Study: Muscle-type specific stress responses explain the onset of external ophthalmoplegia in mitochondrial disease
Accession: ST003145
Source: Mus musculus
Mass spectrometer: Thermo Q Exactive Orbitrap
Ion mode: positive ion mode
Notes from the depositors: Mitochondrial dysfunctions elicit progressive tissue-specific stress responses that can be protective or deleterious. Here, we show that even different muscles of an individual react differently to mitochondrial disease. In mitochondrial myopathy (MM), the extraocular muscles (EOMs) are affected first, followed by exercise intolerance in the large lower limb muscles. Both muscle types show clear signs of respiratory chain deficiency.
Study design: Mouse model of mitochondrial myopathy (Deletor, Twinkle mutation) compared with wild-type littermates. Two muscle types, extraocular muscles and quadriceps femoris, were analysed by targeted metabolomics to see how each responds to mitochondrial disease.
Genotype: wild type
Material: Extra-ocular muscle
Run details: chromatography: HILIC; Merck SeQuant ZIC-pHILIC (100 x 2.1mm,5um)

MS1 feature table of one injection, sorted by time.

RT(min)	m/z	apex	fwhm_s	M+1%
3.39	218.222	2.2e5	16	-
3.39	205.126	1.6e5	18	-
3.41	176.164	2.8e5	44	-
3.41	218.221	2.0e5	33	-
3.41	208.133	1.3e5	34	-
3.41	302.232	9.4e4	21	-
3.41	227.175	8.8e4	26	-
3.41	229.199	8.6e4	29	-
3.43	80.049	2.8e5	18	-
3.43	181.017	1.1e5	11	-
3.43	211.108	9.3e4	7	-
3.43	184.181	8.4e4	23	-
3.43	347.181	8.4e4	9	-
3.45	361.044	1.5e5	16	-
3.45	250.128	8.7e4	35	-
3.47	182.029	8.8e5	41	-
3.47	212.059	1.9e5	13	-
3.47	328.152	1.5e5	26	-
3.47	227.087	1.0e5	11	-
3.47	111.092	9.7e4	12	-
3.47	137.046	9.3e4	20	-
3.49	303.074	3.6e5	19	-
3.49	378.071	2.6e5	16	-
3.49	219.209	1.4e5	28	-
3.49	255.065	9.5e4	19	-
3.49	161.117	9.0e4	18	-
3.51	123.049	2.3e5	11	-
3.51	200.201	2.0e5	22	-
3.51	202.188	1.7e5	5	-
3.51	408.209	1.0e5	40	-
3.53	212.118	1.8e5	60	-
3.53	222.170	1.3e5	54	-
3.53	171.138	1.2e5	39	-
3.53	246.219	1.2e5	14	-
3.53	304.175	9.7e4	47	-
3.53	215.128	8.5e4	15	-
3.55	123.058	1.6e6	8	-
3.55	166.107	2.9e5	63	-
3.55	331.002	1.6e5	62	-
3.55	199.133	9.7e4	15	-
